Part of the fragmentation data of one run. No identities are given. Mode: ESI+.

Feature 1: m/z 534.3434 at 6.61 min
top (over 60%) | 534.337
mid (5 to 25%) | 137.156	144.080	166.095	235.129	256.232	300.085	305.171	316.193	325.282	344.099	385.179	466.952	472.530	495.241	497.375	498.249	524.435	531.384	531.833	532.328	532.372

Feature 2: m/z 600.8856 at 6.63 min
top (over 60%) | 600.880
high (25 to 60%) | 133.086
mid (5 to 25%) | 144.075	170.196	183.142	199.122	232.128	277.217	283.180	301.161	331.202	369.185	406.325	465.866	551.811	564.842	583.975	591.410	597.335	597.972	598.405	598.885

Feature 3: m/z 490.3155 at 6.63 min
top (over 60%) | 490.313
high (25 to 60%) | 89.070	133.087	177.104	221.111	241.982	247.117	413.250	423.203	468.746	487.353	488.366
mid (5 to 25%) | 157.994	170.009	223.133	269.167	354.278	395.181	406.197	413.314	419.369	451.198

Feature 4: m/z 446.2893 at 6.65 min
top (over 60%) | 446.283
mid (5 to 25%) | 113.133	136.928	172.978	177.109	265.157	265.956	273.107	273.176	285.168	298.242	358.879	364.177	375.232	381.185	389.175	392.230	406.177	424.198	428.221	444.222	444.331

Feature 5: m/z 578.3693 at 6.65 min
top (over 60%) | 578.365
high (25 to 60%) | 89.061	350.366	551.199	576.406
mid (5 to 25%) | 95.973	133.083	250.178	275.128	311.250	332.906	339.122	353.179	383.181	499.307	508.323	554.805	567.398	567.853	575.356	575.403	575.685

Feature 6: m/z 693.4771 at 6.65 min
top (over 60%) | 693.474
mid (5 to 25%) | 123.111	142.937	167.063	325.247	345.111	352.241	353.186	365.123	383.195	385.175	391.096	397.224	404.355	470.859	491.242	499.071	509.239	543.373	625.349	642.993	659.432

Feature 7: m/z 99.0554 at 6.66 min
top (over 60%) | 99.057
high (25 to 60%) | 80.940	89.817	93.834

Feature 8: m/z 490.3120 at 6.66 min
top (over 60%) | 490.313
high (25 to 60%) | 133.088	487.351
mid (5 to 25%) | 127.146	146.095	155.102	199.119	221.147	243.150	272.236	294.288	297.222	315.200	395.189	419.170	428.254	440.996	445.186	453.271	467.232	479.321	487.296

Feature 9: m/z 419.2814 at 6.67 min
top (over 60%) | 419.277
mid (5 to 25%) | 76.892	113.139	123.119	135.091	175.109	177.106	201.150	201.170	263.115	314.913	315.219	329.691	341.290	377.174	379.203	395.183	401.229	401.277	405.295	412.720	413.181

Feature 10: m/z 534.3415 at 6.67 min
top (over 60%) | 534.337
high (25 to 60%) | 157.103	523.329	531.388	532.380
mid (5 to 25%) | 177.109	202.957	244.833	260.024	294.240	300.937	353.167	385.202	397.176	445.329	468.307	497.326	513.363	518.576	523.870	527.473	531.846

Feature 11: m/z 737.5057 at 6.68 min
top (over 60%) | 737.497
mid (5 to 25%) | 89.059	90.980	146.095	283.266	343.203	353.025	357.181	375.213	385.034	385.187	406.325	453.174	492.856	544.263	546.097	666.878	693.350	735.375	735.426	735.481	735.555

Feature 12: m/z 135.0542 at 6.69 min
top (over 60%) | 135.053
mid (5 to 25%) | 108.086	117.957

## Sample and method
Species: Homo sapiens
Mass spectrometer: maXis
This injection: extract: ethanol-water (1:1); clinical group: healthy; method: C18 reverse phase, ESI positive, maXis; material: hand skin swab
Data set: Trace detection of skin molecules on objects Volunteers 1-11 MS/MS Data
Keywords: proteomics
